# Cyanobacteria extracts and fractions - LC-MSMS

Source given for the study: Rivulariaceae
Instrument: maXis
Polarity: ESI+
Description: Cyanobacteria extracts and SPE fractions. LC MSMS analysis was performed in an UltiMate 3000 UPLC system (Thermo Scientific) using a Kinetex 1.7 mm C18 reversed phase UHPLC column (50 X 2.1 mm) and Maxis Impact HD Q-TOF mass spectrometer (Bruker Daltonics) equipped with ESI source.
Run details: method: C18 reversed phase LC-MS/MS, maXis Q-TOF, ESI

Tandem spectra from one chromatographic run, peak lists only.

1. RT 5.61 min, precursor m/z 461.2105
strong (>30%): 415.175 433.188 379.153 397.167
medium (5-30%): 416.183 451.198 434.190 398.167 435.191 452.195 380.163 417.169
weak (<5%): 415.458 381.158

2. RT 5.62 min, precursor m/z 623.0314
strong (>30%): 623.032 540.004 477.986
medium (5-30%): 558.015 475.989 393.964 455.984 413.971 541.009 415.966 331.944 351.951 457.979
weak (<5%): 289.931 373.956

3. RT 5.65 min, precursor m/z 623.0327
strong (>30%): 623.032 540.004 477.986
medium (5-30%): 558.015 393.964 475.989 455.982 413.969 415.965 331.944 541.007 351.952 289.931 457.980
weak (<5%): 353.947 290.916 373.956 291.926 269.924 395.959 311.938

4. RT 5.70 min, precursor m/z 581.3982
strong (>30%): 489.332 581.397 165.070 157.079 221.137 203.124 151.052 119.060 183.097 171.096 263.166 209.115 145.078 207.099 207.120 197.114 247.133 133.077 273.150 169.081 235.132 195.098 143.063 173.111 490.333 121.075 159.094 223.132 189.108 107.058 249.147
medium (5-30%): 185.111 147.058 131.060 211.129 423.283

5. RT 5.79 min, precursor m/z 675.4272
strong (>30%): 109.074 149.074
medium (5-30%): 197.112 225.111 215.126 147.057 135.056 161.075 169.078 293.174 137.073 173.076 227.126 110.078 119.060 185.113 133.078 157.082 93.042 145.078 121.074 199.093 143.062 213.113 615.301 159.097 207.096 150.077 226.113 211.093 159.060 156.072 175.094 171.096 121.039 237.111

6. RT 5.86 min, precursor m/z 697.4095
strong (>30%): 697.411
medium (5-30%): 637.390 605.341 543.305 694.475 544.310 545.332 237.149 202.114
weak (<5%): 145.082 171.101 259.122

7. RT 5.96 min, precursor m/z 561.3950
strong (>30%): 561.394
medium (5-30%): 559.129
weak (<5%): 220.925

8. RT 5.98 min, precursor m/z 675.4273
strong (>30%): 109.074 149.073 135.055
medium (5-30%): 147.058 173.074 173.110 215.124 209.113 133.078 195.098 213.111 223.131 95.057 171.097 197.113 157.077 110.076 172.069 211.094 155.085 145.079 159.056 201.110 229.109 399.263 427.258 600.425 208.105 161.076 410.247 160.061 221.113 127.088 211.130 353.216 183.101

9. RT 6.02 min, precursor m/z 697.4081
strong (>30%): 697.410
medium (5-30%): 483.281 637.384 544.319 694.434 543.301
weak (<5%): 638.379 601.482 145.077 121.036 418.248 205.140 417.232 679.399 554.443 583.477 451.233 619.510 273.134 351.181 644.019 499.279 434.872 694.493

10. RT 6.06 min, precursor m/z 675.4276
strong (>30%): 109.074 149.073 173.112
medium (5-30%): 161.074 171.096 135.057 147.058 209.114 121.080 157.081 137.072 159.060 197.112 199.093 211.094 119.060 215.125 675.422 597.397 172.067 145.080 251.163 179.087 183.100 185.113 159.096 110.076 195.098 219.095 237.147 173.072 253.147 107.059 127.086 163.090 289.184

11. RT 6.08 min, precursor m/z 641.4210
strong (>30%): 641.422 549.356 221.137 550.360 165.070 203.125 157.080
medium (5-30%): 197.113 171.095 159.094 215.125 149.074 151.053 107.058 207.120 169.080 145.078 119.060 223.132 143.062 183.098 133.077 121.075 263.167 251.164 225.146 209.114 199.129 235.132 195.098 163.090 147.057 189.109 185.112 135.056 287.186

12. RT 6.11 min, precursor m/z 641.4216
strong (>30%): 641.421 549.358 221.136 165.070 157.079 550.359 203.125 215.127 207.120
medium (5-30%): 159.094 121.076 171.096 145.078 173.112 183.097 251.165 151.053 133.076 149.073 209.115 197.114 195.098 143.062 211.129 163.091 169.080 119.061 161.075 189.109 323.192 237.137 286.183 223.133 225.111 355.234 287.186

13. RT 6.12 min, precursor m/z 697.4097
strong (>30%): 697.409
medium (5-30%): 543.307 637.387
weak (<5%): 366.872 483.282 376.713 554.457 158.945 410.129 639.385 211.129 638.401 484.298 263.126 651.413

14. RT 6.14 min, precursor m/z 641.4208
strong (>30%): 641.421 549.354 165.070 221.136 157.079
medium (5-30%): 215.125 550.360 203.125 133.077 121.076 171.095 173.112 197.113 159.095 183.096 149.073 151.053 145.078 209.115 207.119 223.132 143.062 185.113 161.074 199.129 163.090 251.164 237.142 225.146 211.130 195.098 364.229 287.186 312.199 233.119 207.101

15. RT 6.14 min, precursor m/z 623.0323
strong (>30%): 623.032 540.004 477.986
medium (5-30%): 558.014 475.990 393.963 455.983 415.968 413.971 331.943 541.006 457.978 351.949 289.930
weak (<5%): 559.019 478.981 333.938 290.915

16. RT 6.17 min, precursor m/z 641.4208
strong (>30%): 641.420 549.356 221.135 165.070 550.357 215.126 171.097 203.125 159.095
medium (5-30%): 157.079 211.131 145.078 197.113 163.090 149.073 209.115 151.052 169.081 121.076 207.119 183.097 185.112 143.063 119.059 189.109 251.164 195.097 287.186 263.166 173.112 125.071 199.131 131.061 237.134 135.095 223.132

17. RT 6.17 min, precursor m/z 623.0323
strong (>30%): 623.031 540.004 477.986
medium (5-30%): 558.016 455.983 475.988 393.963 415.966 413.973 541.007 331.944 351.951 289.931 353.944
weak (<5%): 457.977 478.988 547.360

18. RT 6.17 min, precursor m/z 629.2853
strong (>30%): 627.288 629.284 547.359
medium (5-30%): 548.363
weak (<5%): 549.366

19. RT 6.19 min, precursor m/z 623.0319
strong (>30%): 623.032 540.004
medium (5-30%): 477.985 558.016 393.962 475.991 455.982 413.971 415.966 331.943 541.006 351.952 457.978 478.982
weak (<5%): 289.931 353.947 290.916

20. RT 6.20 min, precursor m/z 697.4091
strong (>30%): 697.408
medium (5-30%): 695.405 637.390 543.305 633.433
weak (<5%): 667.402 619.378 547.384 265.013 327.185 465.270 638.395 293.215 158.973 352.200 679.405 512.790 630.284 144.957 409.218 369.199

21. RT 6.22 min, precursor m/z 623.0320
strong (>30%): 623.032 540.004 477.985
medium (5-30%): 558.016 475.990 393.964 455.982 413.972 415.967 331.943 541.007 351.951 289.931
weak (<5%): 457.978 269.926 353.949 395.960 290.914 478.986

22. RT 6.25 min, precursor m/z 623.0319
strong (>30%): 623.032 540.004 477.986
medium (5-30%): 558.015 475.989 455.983 393.963 413.970 415.966 331.944 541.006 351.951 289.930 457.978
weak (<5%): 373.956 269.924 395.959 353.948 478.980

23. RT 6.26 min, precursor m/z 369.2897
strong (>30%): 369.289
medium (5-30%): 123.091 133.075 145.077 81.039 135.091
weak (<5%): 95.056 137.035 277.166 124.096 147.094 161.111 267.196 183.096 321.091 163.093 158.977 155.061 105.042 339.137 200.990 121.075 176.986 119.060 159.092 134.082 197.110 111.016 299.050 225.143 161.077 133.038 157.078 93.047 215.159 116.026

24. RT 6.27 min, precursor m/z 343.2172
strong (>30%): 259.119 171.097 185.114 159.095 199.129 157.079 133.076 121.037 239.129 119.059 145.078 173.110 343.219 158.086 211.131 147.092 253.147 170.089 172.100
medium (5-30%): 105.043 255.196 255.163 197.114 161.111 184.108 187.090 156.073 267.125 173.074 201.107 341.169 198.121 181.082 283.194 143.061 161.075

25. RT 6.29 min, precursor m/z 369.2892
strong (>30%): 369.288
medium (5-30%): 123.091 135.092 145.078 133.078 81.039 163.090 121.075
weak (<5%): 95.059 119.059 239.164 124.095 171.095 131.061 137.037 197.116 107.060 147.096 109.073 173.113 183.096 79.022 175.126 134.086 91.025 187.129 172.102 201.146 240.163 277.164 159.093 82.043 169.079 185.114 198.120 143.064

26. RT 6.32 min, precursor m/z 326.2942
strong (>30%): 282.267 303.173
medium (5-30%): 283.271 95.056 145.078 285.162 135.054 267.148 105.041 308.283 135.095 321.185 121.078 304.175 254.272 97.075 93.042 86.031 264.263 133.078 137.077 282.306 123.055 286.160 324.276 107.057 179.031 149.073 162.982 116.039 111.090 301.130

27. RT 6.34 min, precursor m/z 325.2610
strong (>30%): 325.260 282.265
medium (5-30%): 303.172 148.989 283.270 285.161 135.055 163.091 254.270 267.149 107.060 145.077 109.074 130.978 105.043 91.026 86.029
weak (<5%): 135.095 93.042 157.078 119.060 100.963 116.958 121.075 264.252 123.096 321.179 241.143 130.053 322.753 117.045 159.098 191.126 121.040 95.058 123.056

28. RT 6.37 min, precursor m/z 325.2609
strong (>30%): 325.259 303.173 95.057
medium (5-30%): 105.043 145.077 107.059 135.055 163.091 93.040 109.074 191.122 148.990 285.156 95.021 135.093 147.093 149.110 117.044 130.051 83.056 91.026 159.094 282.265 315.142 121.075 121.040 85.072 130.976 97.073 167.063 197.113 81.038 90.024 197.084 131.062 149.075

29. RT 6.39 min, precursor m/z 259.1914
strong (>30%): 161.111 175.128 145.078 119.060 133.077 147.094 159.095 105.042
medium (5-30%): 131.061 111.054 107.058 171.096 157.079 143.062 160.102 91.025 201.145 173.112 93.041 117.044 135.057 162.115 156.071 121.076 185.113 146.083 176.133 123.092 95.056 130.053 229.142 134.081 144.070 109.074 120.065 81.039

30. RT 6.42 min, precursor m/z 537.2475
strong (>30%): 537.248
medium (5-30%): 509.251 510.254
weak (<5%): 281.175 449.191 437.228 481.256 436.218 508.206 421.198 534.254 435.212 438.229 450.192 409.233 435.178 511.261 299.185 450.237 465.264 407.183 519.236 482.256 463.202 408.228 422.211 535.264 410.235 494.235 464.240

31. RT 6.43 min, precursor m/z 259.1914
strong (>30%): 161.111 145.078 119.060 175.128 133.077 147.094 159.095 105.043
medium (5-30%): 111.054 131.061 107.058 91.026 117.044 143.062 157.079 160.102 135.056 171.096 121.075 201.146 93.041 173.112 156.072 185.113 162.114 176.134 95.057 146.084 109.074 130.052 142.054 120.065 109.038 144.069 129.046 81.039

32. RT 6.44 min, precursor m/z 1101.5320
strong (>30%): 551.263 552.267
medium (5-30%): 549.248 550.251 553.270

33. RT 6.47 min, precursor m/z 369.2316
strong (>30%): 266.271 308.284
medium (5-30%): 267.274 326.294 95.057 309.287 284.282 109.075 147.094 285.285 133.077
weak (<5%): 119.059 157.080 327.296 81.039 309.208 107.057 268.279 70.033 69.038 98.946 161.111

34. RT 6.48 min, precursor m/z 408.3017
strong (>30%): 408.301
medium (5-30%): 348.278 326.295
weak (<5%): 349.281 308.284 327.300 266.271 309.287 95.056 81.040 284.282 109.074

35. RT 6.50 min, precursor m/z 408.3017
strong (>30%): 408.301
medium (5-30%): 348.278 326.294
weak (<5%): 327.299 149.002 331.254 349.278 95.056 105.043 308.286 266.270 133.076 135.091 161.111 109.073 392.290 309.283 311.178 295.139 121.075 303.259 367.227 293.166 81.038 91.024 332.253 284.283 163.125 131.060 267.273 159.099 350.278 329.196 199.128 252.160 319.267

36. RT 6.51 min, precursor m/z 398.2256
strong (>30%): 149.001 398.225 240.087
medium (5-30%): 268.083 287.186 267.075 266.067 269.089 252.051 239.080 296.117 369.182 241.090 150.005 250.072 138.068 224.055
weak (<5%): 159.094 314.127 354.159 240.050 145.078

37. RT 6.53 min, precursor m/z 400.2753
strong (>30%): 400.275 287.185
medium (5-30%): 288.190 120.055 149.001 166.065 398.226 86.067
weak (<5%): 311.178 240.086 329.190 382.261 268.082

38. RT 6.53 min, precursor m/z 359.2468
strong (>30%): 359.247 105.043 342.269
medium (5-30%): 131.061 143.062 145.079 117.044 141.046 343.270 129.045 93.041 169.080 183.097 95.058 121.075 159.094 335.179 155.063 157.078 119.061 107.059 91.027 135.056 81.039 103.027 133.077 209.114 128.038 109.075 185.111 171.094
weak (<5%): 357.189 195.098 266.233 106.042 147.092

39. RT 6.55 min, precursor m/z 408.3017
strong (>30%): 408.302
medium (5-30%): 149.001 348.278 326.296
weak (<5%): 308.287 109.075 95.056 365.223 327.299 349.282 393.313 187.127 123.091 159.095 121.076 105.041 135.094 199.130 311.178 107.058 133.077 163.125 406.293 366.223 149.109 127.088 183.096 131.063 185.113 167.013 329.192 161.111 147.094 227.161 145.079 69.036

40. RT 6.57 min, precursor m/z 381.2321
strong (>30%): 381.232
medium (5-30%): 339.184
weak (<5%): 340.187 343.184 379.216 359.178 109.075 341.171 105.043 95.057 107.058 119.060 91.026 131.061 143.065 135.093 181.102 147.097 311.179 303.229 293.168 159.058 159.096 337.166 329.194 121.076 163.089 128.036 161.111 95.021 197.112 145.079 97.072 319.284 165.106 268.251
